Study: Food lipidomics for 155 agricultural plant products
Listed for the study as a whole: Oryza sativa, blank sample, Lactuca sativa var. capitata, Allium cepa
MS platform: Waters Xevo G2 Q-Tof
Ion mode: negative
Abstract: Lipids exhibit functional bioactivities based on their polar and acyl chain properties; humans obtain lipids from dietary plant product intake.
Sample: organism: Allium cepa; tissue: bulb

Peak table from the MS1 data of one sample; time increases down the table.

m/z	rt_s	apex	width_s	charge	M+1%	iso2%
256.953	3	2.8e2	3	-	-	-
100.935	4	1.9e2	2	-	-	-
162.836	4	3.2e2	3	-	-	-
141.867	4	1.9e2	2	-	-	-
263.892	4	1.8e2	2	-	-	-
106.040	5	2.9e2	2	-	-	-
669.452	5	2.5e2	2	-	-	-
197.812	5	3.3e2	3	-	-	-
255.821	5	3.1e2	3	-	-	-
217.855	5	2.7e2	2	-	-	-
135.905	5	1.9e2	2	-	-	-
303.939	5	2.6e2	4	-	-	-
142.881	5	2.4e2	2	-	-	-
263.885	5	2.1e2	2	-	-	-
134.862	6	4.4e2	4	-	-	-
276.746	6	4.3e2	1	-	-	-
261.892	6	4.6e2	4	-	-	-
125.875	6	3.0e2	3	-	-	-
174.953	6	2.5e2	2	-	-	-
143.869	6	1.7e2	2	-	-	-
187.863	6	2.8e2	2	-	-	-
180.923	6	2.6e2	4	-	-	-
295.042	7	2.0e2	2	-	-	-
162.842	7	5.0e2	2	-	-	-
136.864	8	1.8e2	4	-	-	-
141.871	8	3.7e2	3	-	-	-
180.926	8	2.8e2	3	-	-	-
160.843	8	4.3e2	2	-	-	-
195.809	8	3.8e2	2	-	-	-
134.867	8	4.9e2	7	-	-	-
324.712	8	2.9e2	2	-	-	-
195.813	9	3.2e2	2	-	-	-
182.924	9	1.8e2	2	-	-	-
146.940	9	2.6e2	2	-	-	-
256.964	9	1.8e2	3	-	-	-
305.935	9	3.2e2	3	-	-	-
178.981	9	2.9e2	3	-	-	-
137.009	9	2.4e2	3	-	-	-
322.717	10	5.0e2	1	-	-	-
276.740	10	2.4e2	3	-	-	-
144.879	10	4.4e2	1	-	-	-
180.921	10	3.9e2	2	-	-	-
187.862	10	3.4e2	3	-	-	-
303.937	10	3.0e2	5	-	-	-
160.839	10	6.1e2	2	-	-	-
257.819	10	3.2e2	4	-	-	-
263.893	11	3.4e2	2	-	-	-
110.039	11	1.9e2	1	-	-	-
132.868	11	4.4e2	2	-	-	-
252.995	11	3.0e2	2	-	-	-
263.888	11	3.0e2	4	-	-	-
324.707	11	2.9e2	3	-	-	-
199.804	11	2.1e2	1	-	-	-
136.863	12	3.8e2	2	-	-	-
164.834	12	3.2e2	2	-	-	-
305.932	12	1.9e2	2	-	-	-
102.948	12	1.9e2	3	-	-	-
125.875	12	2.1e2	4	-	-	-
322.715	12	3.6e2	6	-	-	-
134.986	12	2.8e2	3	-	-	-
137.012	12	2.2e2	9	-	-	-
141.869	13	2.6e2	1	-	-	-
132.870	13	5.0e2	2	-	-	-
178.976	13	4.6e2	1	-	-	-
320.714	13	4.4e2	4	-	-	-
805.200	17	4.8e2	6	-	-	-
245.009	17	2.2e2	7	-	-	-
249.010	19	5.5e2	8	-	-	-
223.814	19	3.6e2	8	-	-	-
348.862	19	2.3e2	7	-	-	-
927.188	20	5.7e2	5	-	-	-
142.995	20	5.6e2	8	-	-	-
262.849	20	5.0e2	3	-	-	-
158.974	20	3.5e2	7	-	-	-
145.012	20	2.8e2	6	-	-	-
206.974	21	6.1e2	10	-	-	-
106.043	21	3.5e2	9	-	-	-
197.809	22	3.0e2	2	-	-	-
214.885	22	3.0e2	2	-	-	-
256.954	22	3.8e2	2	-	-	-
142.881	22	1.9e2	9	-	-	-
162.840	22	5.4e2	2	-	-	-
282.997	22	2.8e2	2	-	-	-
552.988	22	2.7e2	3	-	-	-
132.866	23	5.2e2	3	-	-	-
221.843	23	4.8e2	2	-	-	-
141.871	23	4.2e2	2	-	-	-
187.860	23	3.6e2	2	-	-	-
255.819	23	3.0e2	2	-	-	-
160.842	23	6.2e2	2	-	-	-
220.851	23	2.8e2	2	-	-	-
669.447	23	2.0e2	1	-	-	-
299.000	23	4.1e2	4	-	-	-
129.034	23	3.0e2	5	-	-	-
137.005	23	2.1e2	4	-	-	-
202.088	23	2.0e2	3	-	-	-
158.993	24	3.5e2	2	-	-	-
142.931	24	3.2e2	2	-	-	-
170.907	24	2.7e2	1	-	-	-
129.043	24	2.5e2	1	-	-	-
145.936	24	2.1e2	2	-	-	-
134.989	24	4.7e2	2	-	-	-
109.039	24	4.7e2	5	-	-	-
180.923	24	5.8e2	5	-	-	-
116.963	24	5.0e2	1	-	-	-
145.927	24	2.9e2	2	-	-	-
144.882	24	2.5e2	3	-	-	-
163.007	25	4.8e2	3	-	-	-
160.952	25	3.2e2	2	-	-	-
182.917	25	6.1e2	3	-	-	-
326.832	25	4.7e2	2	-	-	-
143.000	25	2.9e2	2	-	-	-
262.852	25	2.9e2	3	-	-	-
162.016	25	2.4e2	2	-	-	-
106.042	25	2.3e2	3	-	-	-
323.992	25	6.3e2	1	-	-	-
136.911	25	3.3e2	3	-	-	-
162.012	25	6.4e2	2	-	-	-
253.001	25	6.2e2	1	-	-	-
180.980	25	3.3e2	3	-	-	-
274.971	25	2.1e2	3	-	-	-
162.985	26	4.5e2	4	-	-	-
170.872	26	3.2e2	4	-	-	-
134.870	26	5.1e2	3	-	-	-
136.861	26	4.4e2	1	-	-	-
144.932	26	1.9e2	3	-	-	-
180.836	26	2.1e2	2	-	-	-
463.091	27	5.7e2	2	-	-	-
132.867	27	3.4e2	2	-	-	-
429.093	27	3.4e2	3	-	-	-
302.883	27	3.3e2	1	-	-	-
313.969	27	2.8e2	3	-	-	-
132.870	27	4.7e2	3	-	-	-
187.861	27	4.5e2	1	-	-	-
220.847	27	1.8e2	3	-	-	-
129.022	27	1.7e2	2	-	-	-
134.866	27	4.3e2	3	-	-	-
304.882	28	4.6e2	2	-	-	-
142.879	28	2.7e2	2	-	-	-
137.013	28	2.1e2	3	-	-	-
144.877	28	3.8e2	1	-	-	-
385.063	28	2.2e2	2	-	-	-
164.835	28	2.1e2	2	-	-	-
256.951	28	3.6e2	2	-	-	-
190.925	28	2.1e2	1	-	-	-
130.039	28	3.1e2	1	-	-	-
160.842	29	5.2e2	5	-	-	-
261.895	29	4.0e2	4	-	-	-
197.811	29	3.0e2	2	-	-	-
180.925	29	2.1e2	2	-	-	-
223.837	29	3.0e2	5	-	-	-
302.886	29	2.5e2	3	-	-	-
195.810	30	4.7e2	4	-	-	-
184.951	30	2.1e2	2	-	-	-
256.958	30	2.1e2	2	-	-	-
144.883	30	4.6e2	3	-	-	-
298.995	30	3.5e2	2	-	-	-
134.864	30	3.3e2	3	-	-	-
142.880	30	2.4e2	3	-	-	-
123.057	30	1.7e2	2	-	-	-
220.851	30	1.7e2	2	-	-	-
146.941	31	2.0e2	5	-	-	-
305.932	31	1.9e2	2	-	-	-
257.820	31	3.2e2	2	-	-	-
160.844	31	5.0e2	2	-	-	-
125.873	31	2.6e2	6	-	-	-
100.934	32	3.4e2	3	-	-	-
257.818	32	3.0e2	3	-	-	-
297.871	32	1.8e2	3	-	-	-
341.045	32	4.3e2	2	-	-	-
463.087	32	3.5e2	4	-	-	-
112.996	32	1.9e2	3	-	-	-
295.044	33	3.4e2	2	-	-	-
197.809	33	5.0e2	4	-	-	-
305.935	33	3.8e2	2	-	-	-
142.884	33	2.4e2	2	-	-	-
187.861	33	3.4e2	2	-	-	-
100.933	34	6.1e2	4	-	-	-
178.973	34	4.3e2	2	-	-	-
255.818	34	4.4e2	2	-	-	-
178.976	34	4.1e2	5	-	-	-
125.869	34	3.3e2	2	-	-	-
239.071	34	3.9e2	2	-	-	-
144.882	34	3.1e2	2	-	-	-
261.895	34	3.0e2	2	-	-	-
463.092	35	5.5e2	4	-	-	-
134.869	35	4.5e2	1	-	-	-
263.888	35	2.6e2	5	-	-	-
197.810	35	4.9e2	2	-	-	-
206.972	35	4.1e2	2	-	-	-
299.868	35	2.4e2	3	-	-	-
669.445	35	1.8e2	2	-	-	-
106.038	35	4.6e2	2	-	-	-
178.983	35	4.2e2	3	-	-	-
671.466	36	2.6e2	3	-	-	-
223.840	36	6.0e2	2	-	-	-
256.956	36	3.0e2	2	-	-	-
160.841	36	3.9e2	1	-	-	-
169.875	36	1.8e2	3	-	-	-
305.933	36	4.3e2	3	-	-	-
